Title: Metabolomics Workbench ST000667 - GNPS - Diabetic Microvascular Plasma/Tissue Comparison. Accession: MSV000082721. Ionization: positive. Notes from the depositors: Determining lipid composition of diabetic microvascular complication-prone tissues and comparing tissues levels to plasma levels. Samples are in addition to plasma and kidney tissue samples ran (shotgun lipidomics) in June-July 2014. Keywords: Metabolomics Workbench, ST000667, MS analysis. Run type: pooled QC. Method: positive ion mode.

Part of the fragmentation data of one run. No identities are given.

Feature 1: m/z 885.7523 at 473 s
(184.0738) 13
(766.5820) 1
(825.0560) 1
(825.6592) 2
(825.6893) 2
(826.6501) 2
(826.6780) 1
(827.6879) 100

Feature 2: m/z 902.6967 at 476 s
(184.0734) 10
(764.5849) 1
(818.5366) 1
(823.6633) 2
(840.6278) 1
(843.5803) 1
(843.6413) 1
(843.6689) 1
(844.6691) 17
(902.6953) 100

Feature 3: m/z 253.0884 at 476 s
(59.0633) 38
(88.9380) 3
(114.9538) 3
(116.9684) 71
(134.9785) 7
(152.9873) 3
(195.0359) 100
(253.0863) 13

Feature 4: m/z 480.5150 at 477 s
(136.9377) 2
(162.9459) 6
(180.9559) 3
(184.0723) 2
(195.0339) 1
(256.2616) 4
(264.2703) 7
(281.0482) 1
(281.0601) 2
(288.2092) 4
(355.0757) 2
(411.3167) 17
(411.8187) 2
(412.3216) 2
(420.3200) 78
(420.8183) 10
(426.2386) 2
(429.3158) 1
(429.3320) 4
(450.3375) 2
(450.3565) 2
(480.5141) 100

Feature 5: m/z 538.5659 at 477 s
(59.0634) 100
(265.2795) 16
(432.9782) 27
(505.1100) 22
(521.5367) 85

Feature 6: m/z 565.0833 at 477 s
(116.9690) 3
(161.0295) 2
(195.0364) 24
(268.9522) 5
(286.9644) 2
(311.0008) 6
(329.0073) 11
(371.0559) 100
(491.4173) 3
(501.4601) 3

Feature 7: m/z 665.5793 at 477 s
(59.0624) 24
(60.8856) 1
(340.2833) 5
(340.2924) 8
(369.3320) 7
(496.2795) 6
(553.3325) 2
(608.3976) 4
(630.5450) 34
(648.5431) 34
(665.5801) 100

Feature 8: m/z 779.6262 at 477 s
(59.0638) 5
(163.1515) 1
(221.0422) 2
(370.3511) 1
(738.4106) 1
(744.6345) 2
(762.6361) 6
(779.6282) 100

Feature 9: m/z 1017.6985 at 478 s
(640.5993) 4
(764.5922) 12
(823.6629) 100
(1017.6902) 21

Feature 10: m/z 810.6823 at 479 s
(184.0724) 4
(252.2665) 2
(264.2680) 24
(282.2770) 2
(557.1547) 1
(600.6063) 1
(612.6063) 12
(614.6183) 3
(616.1716) 2
(616.5557) 2
(630.6160) 42
(648.6229) 5
(751.5228) 1
(751.5893) 2
(792.6680) 100
(810.6758) 52

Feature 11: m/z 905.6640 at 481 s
(184.0715) 2
(640.5999) 10
(742.5387) 1
(764.5695) 7
(764.5944) 13
(823.6628) 66
(836.2900) 1
(845.5494) 2
(870.7054) 1
(870.7272) 1
(905.6703) 100

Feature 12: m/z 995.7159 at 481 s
(184.0730) 11
(401.1861) 2
(575.4968) 1
(599.5085) 2
(799.1435) 1
(801.6806) 100
(823.6596) 1
(935.6524) 5
(995.7164) 46
